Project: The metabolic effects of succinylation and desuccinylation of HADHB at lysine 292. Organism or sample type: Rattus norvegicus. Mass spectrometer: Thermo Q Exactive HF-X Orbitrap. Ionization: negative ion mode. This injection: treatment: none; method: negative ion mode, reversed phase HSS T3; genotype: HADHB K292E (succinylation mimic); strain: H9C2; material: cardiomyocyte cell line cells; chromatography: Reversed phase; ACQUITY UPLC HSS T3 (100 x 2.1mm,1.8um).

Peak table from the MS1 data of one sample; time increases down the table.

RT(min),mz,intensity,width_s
2.44,110.8978,5.1e5,50
2.44,127.0003,4.8e5,5
2.46,382.5503,3.4e6,22
2.46,119.9459,7.2e5,38
2.46,184.8855,5.6e5,23
2.46,506.9175,5.5e5,6
2.46,158.1258,5.5e5,103
2.47,227.0415,3.9e6,7
2.47,202.9953,1.7e6,6
2.47,168.0188,1.1e6,6
2.47,204.9925,8.3e5,5
2.47,169.0162,5.3e5,6
2.47,507.1565,5.0e5,6
2.49,171.0116,1.6e6,8
2.49,149.0088,1.2e6,9
2.49,243.1708,6.4e5,6
2.49,579.2713,5.9e5,4
2.49,279.2321,4.6e5,5
2.49,618.9218,4.6e5,12
2.50,94.9239,4.7e6,32
2.50,162.8382,2.4e6,64
2.50,405.2136,1.0e6,5
2.50,448.0023,5.9e5,26
2.50,280.9793,5.8e5,38
2.50,83.0491,5.7e5,23
2.50,163.0757,4.8e5,9
2.50,316.9534,4.6e5,7
2.51,784.1460,4.0e6,7
2.51,391.5706,2.8e6,7
2.51,127.0388,2.5e6,26
2.51,96.9769,1.3e6,5
2.51,252.0876,8.5e5,5
2.51,293.1137,7.2e5,8
2.51,562.2348,7.1e5,4
2.51,298.9302,6.7e5,30
2.51,316.4207,5.8e5,9
2.51,253.0919,5.2e5,51
2.51,806.1299,5.2e5,6
2.51,107.0240,4.7e5,14
2.52,452.1161,6.3e5,5
2.54,383.0511,9.1e5,23
2.54,127.0502,5.6e5,26
2.54,153.0546,4.6e5,8
2.54,276.8832,4.3e5,22
2.55,249.0139,1.6e6,10
2.55,227.0305,9.5e5,4
2.55,189.0107,8.4e5,17
2.55,178.9625,5.4e5,57
2.55,293.0611,5.1e5,6
2.55,124.0505,5.0e5,5
2.55,144.0442,4.9e5,23
2.56,101.0597,4.6e6,11
2.56,211.0583,4.5e6,9
2.56,209.9894,1.1e6,11
2.56,157.0124,5.6e5,60
2.56,236.0411,4.7e5,4
2.56,94.0286,4.3e5,23
2.57,187.0132,2.5e6,16
2.57,260.9752,1.6e6,59
2.57,241.0700,6.4e5,6
2.57,263.1395,6.3e5,6
2.57,153.0218,6.0e5,8
2.57,330.1660,5.5e5,10
2.57,252.9045,5.2e5,24
2.59,390.5618,3.5e6,10
2.59,240.9762,2.8e6,46
2.59,124.0394,1.0e6,101
2.59,399.2723,7.2e5,7
2.59,111.0439,6.3e5,18
2.59,143.0203,5.4e5,56
2.59,297.9445,4.2e5,38
2.60,607.2912,3.5e6,6
2.60,434.1310,2.1e6,11
2.60,782.1333,1.1e6,14
2.60,576.9063,6.3e5,43
2.60,169.0494,5.8e5,17
2.60,140.0345,5.5e5,25
2.60,240.4841,5.1e5,27
2.61,400.2206,1.0e6,5
2.61,426.1442,1.0e6,7
2.61,203.0917,7.1e5,11
2.61,121.0384,6.2e5,41
2.62,273.0546,1.3e6,5
2.62,386.1133,9.9e5,8
2.62,96.9624,8.1e5,25
2.62,107.0353,5.9e5,10
2.62,336.0519,4.7e5,4
2.64,577.2788,4.0e6,6
2.64,394.0570,2.1e6,6
2.64,359.0775,7.4e5,6
2.64,344.1814,5.9e5,11
2.64,126.0297,4.8e5,79
2.64,82.0286,4.8e5,20
2.64,282.2515,4.6e5,23
2.65,613.2581,6.9e5,5
2.65,675.2609,5.6e5,4
2.65,138.1336,4.7e5,92
2.67,316.1884,1.7e6,5
2.67,258.9132,5.5e5,23
2.67,149.0760,4.4e5,11
2.67,618.9218,4.3e5,19
2.69,188.0922,1.3e6,7
2.69,219.1067,1.1e6,6
2.70,403.5546,5.4e6,21
2.70,300.1924,1.2e6,6
2.71,771.3163,5.1e6,6
2.71,385.1535,2.1e6,7
2.71,218.1029,1.3e6,16
2.71,270.8451,4.6e5,8
2.72,138.0549,1.2e6,9
2.72,236.9308,9.7e5,39
2.72,793.2998,8.3e5,8
2.72,535.0844,8.1e5,5
2.72,349.1511,4.3e5,5
2.74,422.1059,6.3e5,11
2.74,385.1282,6.0e5,6
2.74,184.0609,4.6e5,12
2.75,422.1589,6.0e5,13
2.75,172.0970,5.6e5,7
2.76,454.5718,9.4e5,17
2.76,110.0234,7.5e5,34
2.76,399.5680,5.5e5,7
2.76,329.1229,4.9e5,7
2.76,515.2211,4.5e5,5
2.77,860.3981,1.9e6,5
2.77,196.0101,1.6e6,8
2.77,361.1626,4.4e5,3
2.77,234.1579,4.2e5,9
2.79,252.1007,1.4e6,6
2.79,273.1274,7.5e5,5
2.79,470.1789,5.4e5,3
2.79,490.2336,5.2e5,5
2.79,385.2066,4.8e5,7
2.79,484.2769,4.4e5,5
2.80,638.4217,1.7e6,6
2.81,113.0595,1.3e6,9
2.81,387.2234,1.2e6,5
2.81,245.0593,6.1e5,5
2.81,94.9893,5.6e5,33
2.81,779.4045,4.8e5,7
2.82,157.0494,3.9e6,10
2.82,137.0233,3.0e6,10
2.84,201.0763,1.0e6,23
2.84,742.1697,6.5e5,9
2.84,316.4210,5.3e5,20
2.84,199.0715,4.4e5,8
2.85,404.1474,3.5e6,14
2.85,243.1706,2.6e6,6
2.85,831.9565,6.2e5,3
2.85,183.0277,5.4e5,9
2.86,370.5800,1.1e6,8
2.86,282.9564,6.6e5,30
2.86,188.0377,5.9e5,9
2.86,257.2387,4.7e5,6
2.86,657.2807,4.4e5,5
2.86,342.5660,4.4e5,11
2.88,847.9362,1.3e6,5
2.88,352.1312,7.5e5,5
2.89,203.0917,7.3e5,8
2.89,368.1046,6.7e5,5
2.89,174.9458,5.5e5,98
2.89,459.2103,4.3e5,4
2.90,468.2805,2.2e6,8
2.90,426.1306,4.9e5,13
2.91,91.0285,5.6e5,4
2.91,498.7415,4.5e5,3
2.91,107.0238,4.3e5,11
2.92,178.0502,4.1e6,8
2.92,755.4219,6.9e5,5
2.94,159.0649,4.6e6,10
2.94,260.0960,2.5e6,7
2.95,182.1179,5.6e5,5
2.95,494.2355,4.3e5,5
2.95,181.0485,4.3e5,14
2.95,371.2293,4.2e5,6
2.96,838.9698,1.7e6,5
2.96,810.4721,7.2e5,3
2.96,867.9653,5.1e5,4
2.98,232.9741,3.2e6,101
2.98,96.9755,1.0e6,24
2.98,405.1876,1.0e6,6
2.98,141.0546,9.0e5,78
2.98,164.8351,8.3e5,34
2.98,109.0285,8.3e5,9
2.98,851.4456,6.7e5,5
2.98,133.0494,4.6e5,94
2.98,415.2199,4.5e5,10
2.99,604.3573,1.9e6,5
2.99,429.2345,1.4e6,5
2.99,179.0700,6.7e5,6
2.99,692.3731,5.5e5,4
3.00,252.0877,8.9e5,5
3.01,94.9239,3.6e6,68
3.01,464.2271,8.0e5,5
3.01,491.2463,5.8e5,5
3.01,253.0919,4.8e5,29
3.03,145.0861,2.9e6,10
3.03,208.9300,1.0e6,67
3.03,191.0551,5.4e5,4
3.04,106.0397,2.3e6,6
